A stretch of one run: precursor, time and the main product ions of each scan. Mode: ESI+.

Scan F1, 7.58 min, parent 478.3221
MAIN PEAKS (over 20%) at m/z 478.3229.
OTHER PEAKS (up to 20%) at m/z 84.0820 115.0871 175.1448 184.0735 186.1359 200.1282 330.2038 332.1216 399.7251 405.2192 434.2646 449.2884 451.3005.

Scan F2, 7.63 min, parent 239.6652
MAIN PEAKS (over 20%) at m/z 129.0546 156.0860 175.0878 181.0903 189.0979 196.1025 203.1167 204.1186 218.1362.
OTHER PEAKS (up to 20%) at m/z 119.0511 140.0927 165.1033 183.1056 190.1058.

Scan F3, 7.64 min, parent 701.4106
MAIN PEAKS (over 20%) at m/z 184.0775 315.1059 409.2933 701.4087.
OTHER PEAKS (up to 20%) at m/z 185.0794 265.2525 279.2715 316.1022 339.2897 349.2835 410.2993 555.3450 556.3453 557.3621.

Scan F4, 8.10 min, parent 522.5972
MAIN PEAKS (over 20%) at m/z 522.5974.
OTHER PEAKS (up to 20%) at m/z 55.9054 99.0824 140.0669 155.0097 184.0746 184.1532 235.1672 254.1167 267.1510 267.1932 289.1564 315.7408 448.3913.

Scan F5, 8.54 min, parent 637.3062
MAIN PEAKS (over 20%) at m/z 147.1201 337.0209 393.0861 495.4115 525.1813 581.2424 582.2407 583.2566 637.3051.
OTHER PEAKS (up to 20%) at m/z 169.0444 281.1345 341.3134 393.7468 469.1156.

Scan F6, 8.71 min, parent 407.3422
MAIN PEAKS (over 20%) at m/z 184.0718 407.3416.
OTHER PEAKS (up to 20%) at m/z 85.1028 97.1038 138.0973 149.0274 242.2522 250.1779 264.2667 291.3169 363.2594 391.3146 391.3459 405.2975.

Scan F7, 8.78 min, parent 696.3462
MAIN PEAKS (over 20%) at m/z 581.2402 637.3047 638.3082 659.2870.
OTHER PEAKS (up to 20%) at m/z 184.0735 264.2801 347.2941 393.0893 525.1815 526.1829 582.2466 639.3175 660.2881 677.3065.

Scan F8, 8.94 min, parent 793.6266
MAIN PEAKS (over 20%) at m/z 184.0737 221.1748 222.1785 250.1778 266.1726 408.3060.
OTHER PEAKS (up to 20%) at m/z 185.0761 220.1666 251.1788 362.3019 406.2889 508.5483 605.5477 606.5485.

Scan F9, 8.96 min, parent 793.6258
MAIN PEAKS (over 20%) at m/z 184.0735 221.1747 250.1758 605.5507 606.5484.
OTHER PEAKS (up to 20%) at m/z 124.9988 185.0749 220.1683 222.1790 266.1695 267.1780 407.2765 408.3052 508.5441.

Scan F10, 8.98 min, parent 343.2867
MAIN PEAKS (over 20%) at m/z 86.0940 184.0741 240.2335 264.2686 296.2978.
OTHER PEAKS (up to 20%) at m/z 95.0851 107.0841 109.0997 181.1580 215.0705 248.0568 255.1763 263.2667 282.2872.

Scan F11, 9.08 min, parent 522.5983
MAIN PEAKS (over 20%) at m/z 522.5983.
OTHER PEAKS (up to 20%) at m/z 101.0691 184.0703 222.0692 264.2698 270.3150 271.2805 282.2925 308.3257 371.6657 434.2573 441.3627 478.2665 520.4830.

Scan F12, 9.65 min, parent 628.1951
MAIN PEAKS (over 20%) at m/z 223.0622 225.0429 281.0486 285.0101 299.0589 300.0635 355.0695 356.0724 371.0997.
OTHER PEAKS (up to 20%) at m/z 266.9994 287.0047 297.0813 357.0673 359.0261.

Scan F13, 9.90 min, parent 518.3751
MAIN PEAKS (over 20%) at m/z 249.0666 254.2461 305.1337 306.1319 361.1934 474.3378.
OTHER PEAKS (up to 20%) at m/z 99.1140 124.0893 211.1443 215.1839 270.3125 417.2554 418.2552 473.3155.

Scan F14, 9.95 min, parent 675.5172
MAIN PEAKS (over 20%) at m/z 675.5163.
OTHER PEAKS (up to 20%) at m/z 149.0225 169.1191 184.0733 211.0864 264.2648 286.3108 313.2731 321.2410 322.2422 334.3057 338.2793 338.3378 377.2678.

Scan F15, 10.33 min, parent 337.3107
MAIN PEAKS (over 20%) at m/z 85.0985 88.0753 112.0914 121.1135 124.9341 125.0899 141.0680 151.1118 155.0863 179.0583 184.0750 254.1577 263.2405 289.1765.

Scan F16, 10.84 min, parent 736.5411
MAIN PEAKS (over 20%) at m/z 184.0741.
OTHER PEAKS (up to 20%) at m/z 109.1002 185.0739 347.1848 431.7916 454.5031 489.4946 551.3296 607.3872 607.5438 608.3926 663.4499 733.5618 734.8372.

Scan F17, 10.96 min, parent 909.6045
MAIN PEAKS (over 20%) at m/z 124.0857 247.1659.
OTHER PEAKS (up to 20%) at m/z 93.9236 206.1405 234.2228 244.1586 244.2636 245.1396 245.1701 246.2522 247.2492 248.1671 249.1310 395.9104.

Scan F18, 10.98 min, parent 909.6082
MAIN PEAKS (over 20%) at m/z 124.0854 247.1658 248.1691 249.1333.
OTHER PEAKS (up to 20%) at m/z 191.0877 195.0261 227.1943 243.1247 244.1297 244.1671 245.1302 246.1395 247.1347 279.0282.

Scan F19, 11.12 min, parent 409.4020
MAIN PEAKS (over 20%) at m/z 83.0879 97.1058 101.0701 107.0852 157.1504 159.0775 161.1375 174.0519 185.1394 193.1534 201.1136 242.2804 380.3957 407.2344.

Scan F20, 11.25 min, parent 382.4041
MAIN PEAKS (over 20%) at m/z 158.1523 382.4053.
OTHER PEAKS (up to 20%) at m/z 83.0879 97.1018 107.0851 130.1581 131.0906 137.1272 147.0756 163.1472 177.1113 184.0750 247.2407 380.3529.

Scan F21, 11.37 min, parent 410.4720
MAIN PEAKS (over 20%) at m/z 410.4714.
OTHER PEAKS (up to 20%) at m/z 86.1026 110.1051 135.1164 149.0326 170.1624 174.1318 186.2197 198.0988 214.2518 240.2946 242.2798 243.2864 339.2339.

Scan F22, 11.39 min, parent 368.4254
MAIN PEAKS (over 20%) at m/z 368.4303.
OTHER PEAKS (up to 20%) at m/z 95.0863 101.0708 106.0856 135.1164 137.0945 149.1302 210.1315 243.1810 285.0235 321.3031 327.1660 336.2524 350.2427.

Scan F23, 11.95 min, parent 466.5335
MAIN PEAKS (over 20%) at m/z 466.5349.
OTHER PEAKS (up to 20%) at m/z 97.0998 101.0688 213.2376 226.2525 240.2633 241.2166 244.2672 254.2510 254.2823 377.1764 389.3722 435.2549 451.5056.

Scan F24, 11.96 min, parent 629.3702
MAIN PEAKS (over 20%) at m/z 629.3725.
OTHER PEAKS (up to 20%) at m/z 97.1057 109.0772 133.0655 147.1164 155.1878 252.2653 282.2797 355.2117 361.3445 390.2670 393.8604 498.2668 626.5103.

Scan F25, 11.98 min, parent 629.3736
MAIN PEAKS (over 20%) at m/z 95.0870 158.8594 190.1108 497.2675 609.3994 627.6779 629.3701.
OTHER PEAKS (up to 20%) at m/z 62.8899 177.1933 264.2774 277.2648 339.3804 467.1716 627.5305.

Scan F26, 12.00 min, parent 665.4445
MAIN PEAKS (over 20%) at m/z 264.2678.
OTHER PEAKS (up to 20%) at m/z 101.0931 265.2695 282.2809 309.2776 439.1993 495.2636 537.5495 551.3326 604.5692 624.5506 631.6395 662.4397 663.3360.

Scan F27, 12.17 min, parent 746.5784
MAIN PEAKS (over 20%) at m/z 184.0722 605.5494.
OTHER PEAKS (up to 20%) at m/z 88.0652 124.9992 125.1335 132.0997 151.1558 183.0811 252.2749 264.2661 308.2957 361.2688 546.5272 606.5517.

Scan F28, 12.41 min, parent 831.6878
MAIN PEAKS (over 20%) at m/z 184.0726.
OTHER PEAKS (up to 20%) at m/z 98.9834 109.0979 121.0653 125.0831 185.0731 322.2837 384.3754 630.6390 631.5977 667.6274 771.4755 829.5400 831.6852.

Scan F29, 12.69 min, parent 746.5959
MAIN PEAKS (over 20%) at m/z 184.0737 605.5536.
OTHER PEAKS (up to 20%) at m/z 86.0937 117.0576 149.1322 173.1214 185.0753 366.8951 414.1773 463.2213 606.5596 703.4379 726.7646 744.6097.

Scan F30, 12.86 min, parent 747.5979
MAIN PEAKS (over 20%) at m/z 184.0736 605.5511.
OTHER PEAKS (up to 20%) at m/z 81.0692 132.1017 185.0713 185.0951 211.1764 233.1688 264.2577 265.2151 271.1231 283.2950 371.2438 606.5543.

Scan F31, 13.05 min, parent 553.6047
MAIN PEAKS (over 20%) at m/z 282.3127 508.5449 509.5451 550.6279 551.6298.
OTHER PEAKS (up to 20%) at m/z 106.0612 166.1007 254.2830 270.2807 270.3142 283.3192 284.2881 312.3032 510.5550.

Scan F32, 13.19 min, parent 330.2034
MAIN PEAKS (over 20%) at m/z 107.0617 124.0868 125.0878 148.0876 149.0710 149.0871 165.1133 230.1402 236.2475 272.2074.
OTHER PEAKS (up to 20%) at m/z 83.0587 144.0562 150.1011 191.1236.

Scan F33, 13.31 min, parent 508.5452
MAIN PEAKS (over 20%) at m/z 508.5450.
OTHER PEAKS (up to 20%) at m/z 106.9804 114.1254 139.0265 174.1454 256.2625 283.2686 312.9818 316.8090 376.0819 408.7498 419.8436 422.8589 454.2959.

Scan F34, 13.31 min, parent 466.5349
MAIN PEAKS (over 20%) at m/z 181.0378 184.0729 242.2895 466.5401.
OTHER PEAKS (up to 20%) at m/z 86.0973 167.0655 185.0854 191.0222 196.0356 198.0670 206.0493 206.9172 264.2728 272.9922.

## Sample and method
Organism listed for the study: Pseudomonas aeruginosa group
Mass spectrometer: maXis
Setting: pH 5.5
Health: cystic fibrosis
Material: sputum culture in artificial CF medium
Study: WinCF pH Experiments
MassIVE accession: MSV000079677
